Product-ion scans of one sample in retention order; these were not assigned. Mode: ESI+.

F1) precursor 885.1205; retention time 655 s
strong (>30%): 885.125 883.612 882.633 331.233 229.146 227.200 203.124 175.133 157.122 117.092 115.077
medium (5-30%): 883.152 882.696 881.681 732.564 674.508 589.356 545.415 541.433 378.789 371.236 365.138 309.217 250.199 244.163 234.180 233.168 159.135

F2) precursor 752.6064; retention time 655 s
strong (>30%): 752.608
medium (5-30%): 750.596 750.526 749.596 749.499 629.452 422.359 311.293 227.195 195.135
weak (<5%): 750.453 749.442 608.483 514.404 472.327 469.300 447.283 427.286 351.210 319.240 313.294 283.290 278.118 222.154 187.099 161.100 151.147 109.065

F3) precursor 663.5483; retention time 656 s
strong (>30%): 663.551
medium (5-30%): 661.495 660.478 629.447 379.252 378.225 365.135 325.194 311.300 310.287 283.261
weak (<5%): 660.559 554.494 513.240 507.066 383.212 377.218 363.260 349.187 343.292 326.282 299.273 225.111 194.127 157.099 149.088 123.117 119.088

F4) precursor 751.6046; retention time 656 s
strong (>30%): 751.603
medium (5-30%): 749.582 312.293 310.284 309.275 227.200
weak (<5%): 749.528 748.518 731.654 631.513 603.468 510.507 467.260 465.340 465.254 311.302 286.198 272.071 245.165 221.141 213.109 207.140 189.139 161.103 158.963 133.086 111.120 100.114

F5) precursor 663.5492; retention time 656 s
strong (>30%): 663.548
medium (5-30%): 661.523 661.478 660.482 463.349 449.331 403.367 385.246 375.208 365.136 355.249 345.208 325.197 313.298 312.295 311.296 310.279 309.283 284.260 283.261 255.233 235.141 183.105 175.147 159.112 148.121 145.991 130.072

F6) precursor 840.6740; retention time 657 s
strong (>30%): 840.664 365.133 227.198
medium (5-30%): 838.640 838.525 837.742 837.610 836.711 822.556 612.489 601.445 559.416 527.412 501.387 391.206 361.300 283.259 259.204 231.228 228.199 227.235 208.111 147.117 133.087 121.104 111.045 95.087 89.062

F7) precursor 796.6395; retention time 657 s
strong (>30%): 796.638 483.381 337.104 227.201
medium (5-30%): 794.685 794.604 683.596 683.504 623.457 599.543 522.866 505.345 488.351 445.278 409.338 345.237 338.108 321.207 292.180 261.231 260.234 233.179 217.142 209.144 175.132 147.118 127.149 90.062

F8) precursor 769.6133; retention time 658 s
strong (>30%): 769.614 767.607
medium (5-30%): 767.510 766.573 765.567 285.272 284.269 283.260
weak (<5%): 765.671 642.496 600.447 485.323 483.275 454.366 411.345 362.232 315.195 309.286 289.136 283.171 267.051 236.229 225.145 176.093 173.142 167.099 163.111 109.102

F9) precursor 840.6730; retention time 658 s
strong (>30%): 840.667 227.200
medium (5-30%): 838.696 838.610 837.613 755.489 738.971 525.363 520.320 501.390 499.373 365.131 359.273 310.281 307.143 283.267 271.219 239.128 229.144 228.203 223.096 210.134 209.152 139.113 133.087 115.076 109.102 89.095

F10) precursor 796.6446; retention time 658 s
strong (>30%): 796.635 337.104 227.199
medium (5-30%): 794.978 793.625 793.532 793.189 558.421 543.388 503.330 484.384 484.341 483.379 451.280 408.248 387.248 338.108 312.291 310.281 309.205 228.201 227.127 211.042 157.124 135.114 133.079 125.135 117.091

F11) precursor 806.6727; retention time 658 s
strong (>30%): 323.257 307.262 283.264
medium (5-30%): 806.678 804.703 804.625 804.579 803.586 619.460 597.481 589.428 550.435 519.355 367.291 355.321 329.240 324.253 321.120 310.284 309.279 308.270 279.196 224.165 195.799 164.111 125.125 115.070 93.065

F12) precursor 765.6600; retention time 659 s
strong (>30%): 283.262
medium (5-30%): 307.262 284.266
weak (<5%): 763.564 763.507 308.268 285.265 221.135 133.086

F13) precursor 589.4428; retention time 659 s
strong (>30%): 589.449 305.172
medium (5-30%): 587.546 587.420 529.392 399.315 333.204 325.204 319.183 314.262 307.170 306.178 283.259 277.177 277.137 276.165 199.170 167.144 149.096 101.059
weak (<5%): 519.450 428.219 285.144 281.236 279.151 260.102 176.149 133.100

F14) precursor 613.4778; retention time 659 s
strong (>30%): 613.481 611.473 610.072 329.207
medium (5-30%): 611.072 610.758 610.486 610.393 609.753 609.449 424.352 412.356 330.212 327.195 311.290 309.279 296.196 269.095 242.162 233.116 203.061 149.057 141.099 137.146 135.079 133.099 133.081 115.055

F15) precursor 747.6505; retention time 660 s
strong (>30%): 309.277
medium (5-30%): 745.533 744.527 312.295 311.291 310.281
weak (<5%): 688.516 545.500 353.332 333.169 269.101 262.252 251.091 233.079 196.128 167.106 137.129 89.060

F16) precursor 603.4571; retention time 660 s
strong (>30%): 603.457 320.190 319.187 317.170
medium (5-30%): 601.515 601.449 563.381 505.331 447.299 443.348 438.285 429.292 389.247 365.133 321.200 233.172 117.089
weak (<5%): 600.426 564.361 506.334 503.311 486.385 448.289 365.170 331.222 310.281 283.259 227.203

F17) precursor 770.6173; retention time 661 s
strong (>30%): 770.622 768.601 767.603
medium (5-30%): 767.502 766.619 766.562 725.573 652.415 643.442 641.508 512.360 487.308 341.722 337.100 316.288 285.268 283.288 279.194 267.121 253.151 251.117 248.233 209.120 177.097 147.015 137.098 108.098 89.060

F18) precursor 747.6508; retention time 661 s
strong (>30%): 309.278
medium (5-30%): 745.537 744.541 311.290 310.280
weak (<5%): 747.660 688.513 337.102 262.249 251.093 133.086

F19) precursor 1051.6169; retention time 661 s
strong (>30%): 1051.614
medium (5-30%): 1049.607 956.549
weak (<5%): 1049.755 1047.516 881.509 827.436 826.436 770.346 697.456 679.246 675.370 640.238 639.235 566.359 566.169 565.152 511.091 510.083 454.030 453.030 408.362 371.220 319.225 299.190 287.027 265.184 123.044

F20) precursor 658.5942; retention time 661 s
strong (>30%): 309.276
medium (5-30%): 656.497 655.518 403.245 401.225 345.207 311.300 310.282
weak (<5%): 655.754 655.469 588.536 373.353 373.218 341.697 339.216 321.161 319.182 309.330 283.264 265.248 247.207 217.198 207.129 187.209 183.114 165.118 149.135 113.060

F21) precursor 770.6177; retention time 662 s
strong (>30%): 770.616 768.605 767.601
medium (5-30%): 768.509 703.602 702.595 701.510 431.399 338.115 284.262 283.255 283.161 241.142 233.171 189.163 149.095 117.091
weak (<5%): 766.623 704.622 515.683 485.284 367.277 285.269 251.085 237.187 236.235 136.096 99.049

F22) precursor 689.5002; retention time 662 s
strong (>30%): 689.496
medium (5-30%): 687.528 687.476 686.517 669.436 518.396 517.394 443.345 431.269 429.261 407.239 405.256 405.222 403.241 383.247 361.236 331.199 323.255 317.177 310.280 309.277 283.261 267.164 229.199 151.110 145.102 99.046 89.061

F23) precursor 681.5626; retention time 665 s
strong (>30%): 681.561 365.135
medium (5-30%): 679.544 366.137 338.104 337.102
weak (<5%): 678.530 662.593 615.496 527.410 399.211 385.235 367.137 366.085 365.207 339.116 298.275 284.268 283.258 280.262

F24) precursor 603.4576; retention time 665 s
strong (>30%): 319.187
medium (5-30%): 603.457 365.135 320.192
weak (<5%): 601.457 563.367 505.326 447.292 444.353 318.177 317.169 310.274 159.080

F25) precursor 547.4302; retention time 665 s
strong (>30%): 235.129
medium (5-30%): 545.410 545.364 433.015 337.136 337.097 261.147 253.202 236.131 234.185 234.117 233.111 231.099 217.121 210.126 207.183 199.170 102.063
weak (<5%): 503.310 418.338 353.175 338.138 338.100 323.124 261.811 223.131 137.100 136.122

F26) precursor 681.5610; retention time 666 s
strong (>30%): 681.561 365.134
medium (5-30%): 679.546 366.140 338.105 337.103 283.260
weak (<5%): 678.530 662.597 615.485 411.372 401.225 399.219 367.141 339.107 285.268 284.260 280.259 151.110 131.078

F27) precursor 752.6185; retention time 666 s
strong (>30%): 752.608 227.198
medium (5-30%): 749.595 311.295 271.229 228.204 112.100
weak (<5%): 750.560 750.512 687.499 537.410 522.460 519.477 466.362 411.372 404.147 365.202 359.278 325.091 310.258 279.229 263.166 221.111 207.141 185.112 159.105 133.086 90.974

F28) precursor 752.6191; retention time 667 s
strong (>30%): 752.609 227.199
medium (5-30%): 749.543 228.205
weak (<5%): 750.951 750.592 750.517 749.596 748.605 329.179 315.276 311.305 310.285 295.260 283.270 255.229 232.127 229.198 214.079 195.100 183.105 177.109 158.965 121.066 112.118 109.062 95.085 92.068

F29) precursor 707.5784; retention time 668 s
strong (>30%): 707.578 365.136 227.200
medium (5-30%): 641.503 366.136 311.292 310.281 309.278 228.200
weak (<5%): 705.913 705.527 704.513 645.476 645.441 642.526 425.297 420.331 380.259 367.141 312.312 227.255 227.170 226.947 204.184 187.146 175.113 173.138 52.007

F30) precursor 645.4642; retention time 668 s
strong (>30%): 645.467
medium (5-30%): 643.464 643.409 621.344 546.456 389.259 389.217 388.252 387.250 361.235 359.219 358.200 345.199 333.179 310.281 309.291 297.239 285.176 283.258 249.145 247.132 243.162 233.071 211.058 157.096 155.089 139.075 109.101

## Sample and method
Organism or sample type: Homo sapiens
Instrument: maXis
Study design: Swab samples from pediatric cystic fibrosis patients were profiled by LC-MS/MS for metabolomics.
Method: maXis LC-MS/MS
Clinical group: pediatric cystic fibrosis
Title: Pediatric CF samples
Keywords: Cystic fibrosis, pediatric
Repository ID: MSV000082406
